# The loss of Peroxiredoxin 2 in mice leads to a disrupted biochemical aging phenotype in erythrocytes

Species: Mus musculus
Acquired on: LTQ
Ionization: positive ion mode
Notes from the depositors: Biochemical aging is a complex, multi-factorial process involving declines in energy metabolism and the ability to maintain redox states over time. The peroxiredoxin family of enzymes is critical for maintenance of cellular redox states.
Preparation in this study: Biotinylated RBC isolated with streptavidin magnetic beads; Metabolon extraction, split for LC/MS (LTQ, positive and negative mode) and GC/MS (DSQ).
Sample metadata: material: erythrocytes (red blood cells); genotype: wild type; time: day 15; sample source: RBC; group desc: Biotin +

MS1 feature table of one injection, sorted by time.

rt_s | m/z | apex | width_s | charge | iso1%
268 | 296.0 | 1.5e4 | 12 | - | -
268 | 413.1 | 1.2e4 | 10 | - | -
268 | 447.3 | 9.7e3 | 3 | - | -
268 | 625.7 | 9.3e3 | 2 | 1 | 43
268 | 411.7 | 4.6e4 | 3 | - | -
268 | 347.2 | 2.8e4 | 2 | - | -
269 | 220.0 | 4.4e4 | 3 | - | -
270 | 192.1 | 3.3e4 | 3 | - | -
270 | 404.1 | 1.1e4 | 3 | - | -
270 | 496.0 | 9.6e3 | 2 | - | -
270 | 409.0 | 2.0e4 | 16 | - | -
271 | 504.0 | 3.5e4 | 3 | 1 | 27
271 | 670.2 | 1.5e4 | 2 | 1 | 45
271 | 507.0 | 1.4e4 | 3 | - | -
271 | 512.0 | 1.2e4 | 4 | - | -
271 | 475.2 | 5.7e4 | 2 | 1 | 25
271 | 115.2 | 2.4e4 | 28 | - | -
271 | 453.3 | 1.7e4 | 7 | - | -
271 | 368.2 | 1.0e4 | 9 | - | -
271 | 519.1 | 9.8e3 | 3 | - | -
272 | 410.8 | 3.1e4 | 3 | - | -
272 | 514.3 | 1.6e4 | 3 | - | -
272 | 425.5 | 1.3e4 | 6 | - | -
272 | 270.1 | 3.2e4 | 4 | - | -
272 | 290.1 | 1.8e4 | 6 | - | -
272 | 529.1 | 1.6e4 | 3 | 1 | 37
272 | 291.2 | 1.5e4 | 3 | - | -
272 | 292.2 | 1.4e4 | 4 | - | -
272 | 519.4 | 1.2e4 | 3 | - | -
272 | 385.3 | 1.0e4 | 14 | - | -
273 | 684.1 | 1.1e4 | 4 | - | -
273 | 236.0 | 3.0e4 | 3 | - | -
273 | 384.1 | 1.1e4 | 9 | - | -
273 | 411.3 | 4.1e4 | 3 | - | -
273 | 233.1 | 3.8e4 | 4 | - | -
273 | 539.6 | 1.3e4 | 3 | - | -
273 | 305.1 | 1.2e4 | 3 | - | -
273 | 342.3 | 1.2e4 | 5 | - | -
273 | 389.3 | 1.1e4 | 5 | - | -
274 | 410.1 | 1.3e4 | 3 | - | -
274 | 210.0 | 5.6e4 | 10 | - | -
274 | 232.1 | 4.2e4 | 3 | - | -
274 | 563.3 | 1.3e4 | 2 | - | -
274 | 434.4 | 1.2e4 | 4 | - | -
275 | 267.2 | 2.8e4 | 3 | - | -
275 | 812.2 | 1.8e4 | 4 | - | -
275 | 561.9 | 1.4e4 | 2 | - | -
275 | 619.3 | 1.3e4 | 6 | - | -
275 | 434.8 | 1.0e4 | 3 | - | -
275 | 208.1 | 4.4e4 | 6 | - | -
275 | 393.1 | 1.6e4 | 6 | - | -
276 | 389.0 | 7.6e4 | 2 | - | -
276 | 490.1 | 3.6e4 | 2 | 1 | 31
276 | 148.3 | 3.5e4 | 75 | - | -
276 | 572.8 | 2.9e4 | 2 | - | -
276 | 387.4 | 2.8e4 | 3 | - | -
276 | 373.2 | 2.6e4 | 3 | - | -
276 | 465.2 | 1.7e4 | 2 | - | -
276 | 392.1 | 1.6e4 | 3 | - | -
276 | 536.2 | 1.4e4 | 3 | - | -
276 | 383.6 | 1.2e4 | 3 | - | -
276 | 316.2 | 7.1e4 | 3 | - | -
276 | 388.1 | 4.4e4 | 2 | - | -
276 | 372.2 | 2.1e4 | 2 | - | -
276 | 574.2 | 1.5e4 | 3 | 1 | 51
276 | 374.2 | 1.4e4 | 4 | - | -
276 | 311.1 | 1.3e4 | 10 | - | -
276 | 326.2 | 1.3e4 | 4 | - | -
276 | 576.6 | 1.2e4 | 3 | - | -
276 | 284.2 | 4.8e4 | 2 | - | -
276 | 285.2 | 2.5e4 | 4 | - | -
276 | 584.1 | 2.1e4 | 3 | 1 | 56
276 | 327.1 | 1.9e4 | 5 | - | -
276 | 328.2 | 1.7e4 | 6 | - | -
276 | 306.1 | 1.4e4 | 6 | - | -
276 | 293.2 | 1.2e4 | 3 | - | -
276 | 371.1 | 1.2e4 | 5 | - | -
276 | 379.0 | 1.1e4 | 3 | - | -
276 | 375.2 | 1.1e4 | 4 | - | -
277 | 312.2 | 2.6e4 | 5 | - | -
277 | 811.0 | 2.0e4 | 3 | - | -
277 | 594.8 | 1.9e4 | 2 | - | -
277 | 309.1 | 1.4e4 | 22 | - | -
277 | 428.1 | 1.3e4 | 2 | - | -
277 | 579.2 | 1.3e4 | 4 | - | -
277 | 337.2 | 7.1e4 | 2 | - | -
277 | 401.3 | 3.1e4 | 3 | - | -
277 | 338.2 | 2.8e4 | 3 | - | -
277 | 317.2 | 2.1e4 | 4 | - | -
277 | 345.1 | 1.9e4 | 2 | - | -
277 | 339.2 | 1.4e4 | 8 | - | -
277 | 400.2 | 1.2e4 | 7 | - | -
277 | 344.1 | 1.2e4 | 3 | - | -
277 | 416.1 | 1.2e4 | 5 | - | -
277 | 597.1 | 1.2e4 | 5 | - | -
277 | 361.2 | 1.2e4 | 3 | - | -
277 | 648.2 | 1.0e4 | 3 | - | -
277 | 522.1 | 1.0e4 | 3 | - | -
278 | 313.2 | 5.4e4 | 2 | - | -
278 | 418.2 | 5.3e4 | 3 | - | -
278 | 419.1 | 2.5e4 | 11 | - | -
278 | 644.6 | 2.3e4 | 2 | - | -
278 | 322.2 | 1.9e4 | 5 | - | -
278 | 606.1 | 1.8e4 | 4 | - | -
278 | 399.2 | 1.7e4 | 2 | - | -
278 | 608.2 | 1.7e4 | 1 | - | -
278 | 398.2 | 1.5e4 | 2 | - | -
278 | 402.3 | 1.5e4 | 2 | - | -
278 | 346.1 | 1.4e4 | 6 | - | -
278 | 430.1 | 1.2e4 | 2 | - | -
278 | 649.1 | 1.2e4 | 2 | - | -
278 | 154.2 | 1.6e4 | 8 | - | -
278 | 609.4 | 1.5e4 | 3 | - | -
278 | 600.0 | 1.3e4 | 2 | - | -
278 | 407.6 | 1.3e4 | 5 | - | -
278 | 422.1 | 1.1e4 | 3 | - | -
278 | 329.3 | 3.6e4 | 5 | - | -
278 | 261.1 | 3.5e4 | 4 | - | -
278 | 440.1 | 2.6e4 | 4 | - | -
278 | 618.3 | 1.5e4 | 4 | - | -
279 | 127.2 | 6.4e4 | 7 | - | -
279 | 628.1 | 3.0e4 | 2 | - | -
279 | 352.2 | 1.6e4 | 5 | - | -
279 | 458.5 | 1.1e4 | 4 | - | -
279 | 494.5 | 1.0e4 | 7 | - | -
279 | 519.4 | 1.0e4 | 2 | 1 | 50
279 | 369.3 | 9.6e3 | 7 | - | -
279 | 618.8 | 9.6e3 | 3 | - | -
279 | 639.2 | 2.1e4 | 2 | - | -
279 | 404.0 | 1.6e4 | 2 | - | -
279 | 638.7 | 1.6e4 | 3 | - | -
279 | 357.3 | 1.2e4 | 3 | - | -
280 | 175.0 | 5.6e4 | 91 | - | -
280 | 193.1 | 2.5e4 | 46 | - | -
280 | 517.3 | 9.9e3 | 4 | - | -
280 | 650.1 | 3.4e4 | 2 | 1 | 60
280 | 635.0 | 1.5e4 | 2 | 1 | 34
280 | 484.2 | 1.4e4 | 2 | - | -
280 | 514.0 | 1.1e4 | 2 | - | -
280 | 241.1 | 4.5e4 | 3 | - | -
280 | 240.1 | 3.2e4 | 9 | - | -
280 | 661.1 | 3.0e4 | 2 | - | -
280 | 646.2 | 1.9e4 | 2 | - | -
280 | 532.5 | 1.5e4 | 3 | - | -
280 | 333.3 | 1.3e4 | 3 | - | -
280 | 655.2 | 1.3e4 | 3 | - | -
280 | 495.5 | 1.2e4 | 5 | - | -
280 | 415.3 | 1.0e4 | 7 | - | -
280 | 663.8 | 9.9e3 | 3 | - | -
280 | 813.1 | 9.5e3 | 5 | - | -
280 | 825.1 | 9.4e3 | 2 | - | -
281 | 245.1 | 5.1e4 | 3 | - | -
281 | 411.1 | 4.9e4 | 7 | - | -
281 | 281.8 | 3.9e4 | 2 | - | -
281 | 541.2 | 3.0e4 | 3 | - | -
281 | 534.4 | 2.2e4 | 3 | - | -
281 | 535.4 | 1.4e4 | 4 | - | -
281 | 527.7 | 1.3e4 | 3 | - | -
281 | 474.1 | 1.2e4 | 1 | - | -
281 | 657.6 | 1.2e4 | 3 | - | -
281 | 340.2 | 1.2e4 | 5 | - | -
281 | 673.4 | 1.2e4 | 2 | - | -
281 | 542.2 | 3.8e4 | 2 | - | -
281 | 543.3 | 2.2e4 | 2 | - | -
281 | 546.4 | 1.8e4 | 3 | 1 | 42
281 | 532.9 | 1.5e4 | 3 | - | -
281 | 683.6 | 1.3e4 | 3 | - | -
281 | 677.4 | 1.1e4 | 2 | - | -
281 | 536.0 | 1.1e4 | 3 | - | -
281 | 664.3 | 9.6e3 | 1 | - | -
282 | 551.1 | 2.8e4 | 2 | - | -
282 | 683.0 | 2.5e4 | 3 | 1 | 68
282 | 539.7 | 1.5e4 | 2 | - | -
282 | 420.2 | 1.3e4 | 12 | 1 | 28
282 | 528.3 | 1.2e4 | 2 | - | -
282 | 403.3 | 1.0e4 | 10 | - | -
282 | 558.9 | 6.7e4 | 2 | 1 | 57
282 | 694.1 | 4.4e4 | 2 | - | -
282 | 550.2 | 3.8e4 | 3 | - | -
282 | 559.7 | 3.5e4 | 3 | - | -
282 | 360.4 | 1.3e4 | 2 | - | -
282 | 692.5 | 9.7e3 | 6 | - | -
282 | 674.2 | 9.5e3 | 4 | 1 | 60
283 | 568.6 | 5.5e4 | 2 | - | -
283 | 548.2 | 4.3e4 | 4 | - | -
283 | 705.0 | 4.3e4 | 2 | - | -
283 | 315.2 | 4.1e4 | 3 | - | -
283 | 810.9 | 3.5e4 | 5 | - | -
283 | 561.0 | 2.8e4 | 2 | - | -
283 | 707.3 | 2.4e4 | 3 | - | -
283 | 564.2 | 2.0e4 | 2 | - | -
283 | 566.1 | 1.6e4 | 2 | - | -
283 | 696.6 | 1.6e4 | 2 | - | -
283 | 557.3 | 9.6e3 | 2 | - | -
283 | 722.7 | 2.5e4 | 2 | - | -
283 | 461.3 | 2.4e4 | 2 | 1 | 32
283 | 574.3 | 2.1e4 | 2 | 1 | 39
283 | 343.2 | 1.6e4 | 6 | - | -
283 | 319.2 | 1.3e4 | 6 | - | -
283 | 524.7 | 1.2e4 | 2 | - | -
